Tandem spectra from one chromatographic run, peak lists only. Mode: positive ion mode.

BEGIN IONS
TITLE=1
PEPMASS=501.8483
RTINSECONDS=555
144.0767 100
133.0862 94
377.2126 85
333.1894 68
177.1099 68
188.1047 62
221.1327 32
375.1987 30
421.2254 29
289.1638 29
124.0798 28
102.0649 27
378.2254 26
463.2565 25
166.0900 22
END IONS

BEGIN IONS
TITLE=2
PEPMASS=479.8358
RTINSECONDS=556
177.1106 100
133.0861 84
377.2153 71
166.0907 52
144.0758 43
333.1875 41
289.1617 28
419.2245 23
437.2432 22
221.1367 21
375.2030 19
385.2458 16
102.0697 16
283.1754 15
369.2956 15
413.2865 15
188.1008 15
378.2181 15
233.0645 14
463.2513 14
457.3119 14
427.3023 13
END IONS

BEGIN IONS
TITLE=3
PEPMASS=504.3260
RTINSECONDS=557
504.3254 100
144.0739 11
501.8249 10
333.1873 9
377.2068 7
133.0862 7
502.3795 6
481.2706 6
END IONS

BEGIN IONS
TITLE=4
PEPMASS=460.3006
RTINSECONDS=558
460.3004 100
133.0865 6
377.2131 6
457.2979 6
177.1112 4
375.2042 4
233.0699 4
457.7909 3
437.2362 3
289.1658 3
144.0737 3
END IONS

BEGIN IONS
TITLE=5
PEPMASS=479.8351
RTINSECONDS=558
133.0867 100
177.1096 76
333.1845 59
377.2149 53
375.2027 45
144.0751 41
399.2657 40
443.2872 31
463.2483 29
221.1401 29
END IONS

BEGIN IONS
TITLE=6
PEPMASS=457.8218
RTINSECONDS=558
177.1111 100
133.0864 88
333.1892 82
437.2359 63
309.2807 62
144.0801 55
221.1356 52
377.2157 51
277.0950 49
438.2332 45
419.2111 42
413.2880 38
347.1707 31
378.2213 31
421.2398 30
289.1566 25
427.3080 25
END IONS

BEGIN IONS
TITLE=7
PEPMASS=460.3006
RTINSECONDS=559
460.2992 100
333.1883 14
133.0850 14
177.1114 9
457.3593 5
377.2201 5
421.2380 5
457.7948 5
END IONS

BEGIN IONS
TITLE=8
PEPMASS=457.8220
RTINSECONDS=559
133.0847 100
333.1895 83
144.0768 58
177.1100 51
309.2795 49
221.1362 47
377.2110 45
289.1624 42
166.0934 37
END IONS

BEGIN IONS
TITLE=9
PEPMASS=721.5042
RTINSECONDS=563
721.5048 100
END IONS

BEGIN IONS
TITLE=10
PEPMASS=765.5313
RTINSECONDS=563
765.5319 100
762.5789 2
END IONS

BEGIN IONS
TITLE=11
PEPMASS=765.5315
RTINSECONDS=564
765.5303 100
END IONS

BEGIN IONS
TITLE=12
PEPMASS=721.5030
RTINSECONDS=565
721.5037 100
177.1117 1
END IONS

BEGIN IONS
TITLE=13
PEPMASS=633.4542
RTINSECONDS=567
633.4558 100
END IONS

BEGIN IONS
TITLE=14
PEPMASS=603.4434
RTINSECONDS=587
603.4436 100
600.4154 3
END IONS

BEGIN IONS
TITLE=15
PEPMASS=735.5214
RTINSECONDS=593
735.5212 100
END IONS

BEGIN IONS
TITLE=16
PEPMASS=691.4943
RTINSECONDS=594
691.4955 100
END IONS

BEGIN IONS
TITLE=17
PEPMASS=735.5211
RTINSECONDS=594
735.5206 100
END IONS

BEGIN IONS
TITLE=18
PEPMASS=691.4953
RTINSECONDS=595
691.4948 100
133.0862 1
END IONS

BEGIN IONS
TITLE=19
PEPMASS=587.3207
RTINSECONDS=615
587.3207 100
467.3743 6
507.3722 5
END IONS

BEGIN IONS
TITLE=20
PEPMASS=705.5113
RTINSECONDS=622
705.5109 100
END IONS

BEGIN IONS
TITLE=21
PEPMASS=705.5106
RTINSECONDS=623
705.5107 100
END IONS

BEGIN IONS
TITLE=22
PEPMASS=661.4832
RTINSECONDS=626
661.4827 100
END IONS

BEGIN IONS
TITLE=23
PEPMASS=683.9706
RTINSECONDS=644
166.0902 100
377.2180 65
133.0863 60
144.0764 55
177.1111 54
188.0982 40
221.1369 38
END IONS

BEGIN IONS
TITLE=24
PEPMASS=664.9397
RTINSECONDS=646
664.9377 100
144.0754 8
188.1027 8
133.0844 5
END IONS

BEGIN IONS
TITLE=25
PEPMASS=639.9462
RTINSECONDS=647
177.1120 100
133.0843 66
333.1895 56
377.2244 49
144.0780 32
END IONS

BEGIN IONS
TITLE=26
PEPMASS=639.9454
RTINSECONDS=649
144.0756 100
133.0860 85
177.1111 70
333.1889 52
221.1351 41
377.2121 37
END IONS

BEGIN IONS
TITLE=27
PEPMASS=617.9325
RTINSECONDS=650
615.4435 100
177.1110 84
221.1378 47
144.0767 46
377.2129 36
166.0893 35
133.0878 31
102.0677 27
175.0972 25
334.1869 25
289.1767 24
188.1019 23
569.3094 23
210.1222 22
525.2861 21
END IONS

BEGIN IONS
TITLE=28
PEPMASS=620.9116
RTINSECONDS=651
620.9131 100
144.0770 15
177.1095 8
133.0851 5
166.0856 5
377.2152 5
END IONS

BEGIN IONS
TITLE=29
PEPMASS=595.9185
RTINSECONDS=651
133.0858 100
177.1124 78
144.0747 70
377.2139 51
289.1628 29
166.0862 28
210.1169 25
END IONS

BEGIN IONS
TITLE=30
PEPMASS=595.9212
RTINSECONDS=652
144.0764 100
133.0865 97
333.1849 81
166.0884 75
377.2144 74
177.1133 72
421.2395 62
569.2944 42
188.1018 41
375.1992 37
457.3201 37
221.1432 34
END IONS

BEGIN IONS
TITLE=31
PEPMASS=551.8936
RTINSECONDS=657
177.1115 100
133.0874 77
471.3346 66
377.2132 61
144.0758 56
166.0851 49
124.0794 48
210.1189 46
102.0647 44
END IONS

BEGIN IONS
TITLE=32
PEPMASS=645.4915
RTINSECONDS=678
645.4908 100
END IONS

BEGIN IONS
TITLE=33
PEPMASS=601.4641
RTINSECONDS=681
601.4633 100
END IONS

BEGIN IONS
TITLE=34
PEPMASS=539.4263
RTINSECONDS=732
539.4283 100
END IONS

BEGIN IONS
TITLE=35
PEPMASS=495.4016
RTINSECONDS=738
495.4011 100
495.5568 4
END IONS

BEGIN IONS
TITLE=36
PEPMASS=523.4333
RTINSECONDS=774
523.4331 100
522.5945 5
END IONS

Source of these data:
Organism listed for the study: Homo sapiens
Instrument: maXis
Sample: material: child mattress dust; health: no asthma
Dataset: Mattress Dust
